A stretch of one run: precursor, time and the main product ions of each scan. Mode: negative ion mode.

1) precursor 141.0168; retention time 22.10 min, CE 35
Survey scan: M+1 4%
strong (>30%): 59.0135

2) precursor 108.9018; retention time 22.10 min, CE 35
strong (>30%): 53.1845 54.9225 75.7703 78.4124

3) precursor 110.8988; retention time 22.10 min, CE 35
strong (>30%): 52.0004 99.0296 108.0033

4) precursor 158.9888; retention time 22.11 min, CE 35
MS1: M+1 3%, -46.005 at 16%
strong (>30%): 59.0135
medium (5-30%): 61.0176
weak (<5%): 60.0167 60.9927

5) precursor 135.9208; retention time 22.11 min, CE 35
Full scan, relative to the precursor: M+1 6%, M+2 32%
strong (>30%): 61.9880
medium (5-30%): 70.9475 84.9955 128.1505

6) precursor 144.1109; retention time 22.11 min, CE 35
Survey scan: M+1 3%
strong (>30%): 61.9879 138.8467 144.1106

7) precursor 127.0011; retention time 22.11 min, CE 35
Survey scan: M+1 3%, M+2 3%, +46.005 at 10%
strong (>30%): 59.0135
medium (5-30%): 50.4030 52.2431 65.8694 73.9522 86.6384 94.7122

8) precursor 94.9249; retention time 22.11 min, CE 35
strong (>30%): 76.9695
medium (5-30%): 51.6991 54.9988 58.1048 63.4004 70.7571 74.5295

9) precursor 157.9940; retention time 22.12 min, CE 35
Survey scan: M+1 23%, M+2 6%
strong (>30%): 59.0135 60.0168
weak (<5%): 149.9989

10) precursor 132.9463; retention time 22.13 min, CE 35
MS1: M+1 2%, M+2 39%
strong (>30%): 59.0134
medium (5-30%): 72.6476 72.7276 78.5987

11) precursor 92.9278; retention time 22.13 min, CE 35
strong (>30%): 51.9220 59.0135 60.9391 65.0141

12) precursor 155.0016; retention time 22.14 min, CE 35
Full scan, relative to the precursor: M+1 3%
strong (>30%): 59.0135

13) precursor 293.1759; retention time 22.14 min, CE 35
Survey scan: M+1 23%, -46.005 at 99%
strong (>30%): 220.1465 221.1544 236.1050
medium (5-30%): 123.0171

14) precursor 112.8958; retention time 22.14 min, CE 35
strong (>30%): 68.9953 69.0545 69.2270 88.5775

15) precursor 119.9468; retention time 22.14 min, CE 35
strong (>30%): 59.0135
medium (5-30%): 60.0168

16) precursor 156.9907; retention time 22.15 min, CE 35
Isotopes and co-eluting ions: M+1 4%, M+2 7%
strong (>30%): 59.0135

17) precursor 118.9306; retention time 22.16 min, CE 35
strong (>30%): 59.0135

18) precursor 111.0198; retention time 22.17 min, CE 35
strong (>30%): 57.0468 59.0524 71.8563 111.0195

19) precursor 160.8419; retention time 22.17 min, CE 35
strong (>30%): 59.0133 63.0342 72.9626 76.0819 93.1084 132.0010 160.8416

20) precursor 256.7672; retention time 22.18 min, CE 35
strong (>30%): 59.0134 108.9015
medium (5-30%): 76.0781 150.0005 150.0068 217.2697

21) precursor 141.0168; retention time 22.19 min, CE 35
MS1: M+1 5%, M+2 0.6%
strong (>30%): 59.0135

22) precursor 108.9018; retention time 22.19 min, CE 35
strong (>30%): 53.1277 55.5227 64.8215 69.2422 76.9937 77.8835 78.2651 80.5634 81.9846 97.7233

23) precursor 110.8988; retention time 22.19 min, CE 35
strong (>30%): 51.4082 53.0352 59.1621 65.8499 68.1386 69.3930 92.5334 110.8983

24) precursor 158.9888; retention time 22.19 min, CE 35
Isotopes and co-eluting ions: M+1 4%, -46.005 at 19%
strong (>30%): 59.0135
medium (5-30%): 61.0176
weak (<5%): 60.0168

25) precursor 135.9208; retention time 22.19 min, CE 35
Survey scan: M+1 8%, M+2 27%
strong (>30%): 61.9880
medium (5-30%): 66.9132 113.0483 122.0754

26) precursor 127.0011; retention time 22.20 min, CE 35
strong (>30%): 59.0135
medium (5-30%): 51.0510 66.1213 68.5680

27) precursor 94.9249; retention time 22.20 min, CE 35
strong (>30%): 76.9695
medium (5-30%): 51.1849 54.7943 59.9938 63.1481 69.4581

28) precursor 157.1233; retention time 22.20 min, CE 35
strong (>30%): 59.0135

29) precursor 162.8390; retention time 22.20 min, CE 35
strong (>30%): 61.9880 162.8383
medium (5-30%): 52.0633 57.0459 71.9749 149.9887 150.0010 150.0070

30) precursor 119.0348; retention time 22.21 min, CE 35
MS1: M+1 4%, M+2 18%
strong (>30%): 59.0135

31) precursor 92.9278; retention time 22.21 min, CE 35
strong (>30%): 59.0134 65.0140 70.0562 80.8694

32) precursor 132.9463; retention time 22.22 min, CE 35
strong (>30%): 59.0133
medium (5-30%): 50.7548 57.5871 59.1078 60.3229 68.7875 74.3985 84.9406 114.5143

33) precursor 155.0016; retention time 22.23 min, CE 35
strong (>30%): 59.0135

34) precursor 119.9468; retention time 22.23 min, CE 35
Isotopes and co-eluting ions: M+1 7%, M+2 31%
strong (>30%): 59.0135
medium (5-30%): 60.0168

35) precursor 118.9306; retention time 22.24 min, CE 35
strong (>30%): 59.0135

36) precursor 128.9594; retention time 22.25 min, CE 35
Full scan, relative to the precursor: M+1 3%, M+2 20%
strong (>30%): 57.0343 62.9946 75.0252 76.0131

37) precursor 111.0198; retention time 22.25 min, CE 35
strong (>30%): 58.9467 59.9203 66.0750 111.0191

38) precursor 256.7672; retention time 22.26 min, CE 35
strong (>30%): 59.0135 108.9015
medium (5-30%): 101.9511 103.1084

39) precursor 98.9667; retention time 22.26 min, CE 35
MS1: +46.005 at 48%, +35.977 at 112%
strong (>30%): 55.5354 60.9925 71.7600 71.8558

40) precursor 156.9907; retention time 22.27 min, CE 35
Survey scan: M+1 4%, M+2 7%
strong (>30%): 59.0135

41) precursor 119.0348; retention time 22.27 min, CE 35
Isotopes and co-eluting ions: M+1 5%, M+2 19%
strong (>30%): 59.0135

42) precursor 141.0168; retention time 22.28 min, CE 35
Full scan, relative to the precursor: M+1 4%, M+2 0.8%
strong (>30%): 59.0135

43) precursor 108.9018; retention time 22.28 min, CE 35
strong (>30%): 50.2615 53.3401 55.9986 57.1823 59.4617 72.6787 82.8899 107.1939

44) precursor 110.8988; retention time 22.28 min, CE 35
strong (>30%): 54.8002 59.2312 63.3074 85.5561 88.4342 88.6657

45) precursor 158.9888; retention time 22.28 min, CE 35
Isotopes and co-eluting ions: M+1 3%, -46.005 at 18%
strong (>30%): 59.0135
medium (5-30%): 61.0176
weak (<5%): 60.0168

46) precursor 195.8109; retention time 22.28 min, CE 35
strong (>30%): 160.8416
medium (5-30%): 53.7635 63.1277 133.7958 151.3332 157.5352 195.8105

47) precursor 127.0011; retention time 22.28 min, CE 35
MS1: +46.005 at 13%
strong (>30%): 59.0135
medium (5-30%): 53.0552 67.3409 122.0387

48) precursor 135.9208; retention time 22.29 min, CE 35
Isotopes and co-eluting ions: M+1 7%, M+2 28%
strong (>30%): 61.9880
medium (5-30%): 50.5368 54.6659 57.2729 57.3011 58.9192 62.2310 66.4326 71.2535 73.2148 76.1603 88.1562 104.5415 109.2877 114.4902 117.5801 120.8871

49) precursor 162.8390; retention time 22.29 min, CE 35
strong (>30%): 61.9879 162.8387
medium (5-30%): 59.9432 83.0982 91.0384 93.1039

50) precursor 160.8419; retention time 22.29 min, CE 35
strong (>30%): 59.0134 61.9879 62.0415 160.8416

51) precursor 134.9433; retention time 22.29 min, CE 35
strong (>30%): 54.8911 57.9928 59.0135 81.0524

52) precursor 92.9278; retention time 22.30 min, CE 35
strong (>30%): 56.6739 59.0134 62.1831 65.0140 67.6681 68.6342 71.2529 72.7518 79.3870 80.3520 85.1713

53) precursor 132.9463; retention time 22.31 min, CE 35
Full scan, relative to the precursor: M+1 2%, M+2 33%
strong (>30%): 59.0135
medium (5-30%): 51.3725 52.4527 55.7268 61.4129 68.1452 95.4582 104.3677 109.4086 115.6987 130.2984

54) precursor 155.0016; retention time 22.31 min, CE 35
strong (>30%): 59.0135
weak (<5%): 76.9695

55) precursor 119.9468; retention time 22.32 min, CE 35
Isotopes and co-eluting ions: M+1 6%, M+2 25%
strong (>30%): 59.0135
medium (5-30%): 60.0168

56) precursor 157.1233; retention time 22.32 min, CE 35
strong (>30%): 59.0135

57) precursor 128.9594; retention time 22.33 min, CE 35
strong (>30%): 55.0367 55.2041 55.7721 56.4355 57.5615 58.4599 59.9627 60.0260 61.2242

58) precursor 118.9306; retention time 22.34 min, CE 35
strong (>30%): 59.0135

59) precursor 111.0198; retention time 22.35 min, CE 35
strong (>30%): 56.2554 62.6430 94.0734 97.5436 98.5825 111.0194

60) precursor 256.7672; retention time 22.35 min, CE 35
strong (>30%): 59.0133 108.9016
medium (5-30%): 58.9048 96.0102 122.0197 183.9664 204.9461 206.8569 218.1541

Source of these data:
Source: Vibrio cholerae
Mass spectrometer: Thermo Fusion Orbitrap
Strain: N16961 background
Material: bacterial cells
Method: hilic neg
Run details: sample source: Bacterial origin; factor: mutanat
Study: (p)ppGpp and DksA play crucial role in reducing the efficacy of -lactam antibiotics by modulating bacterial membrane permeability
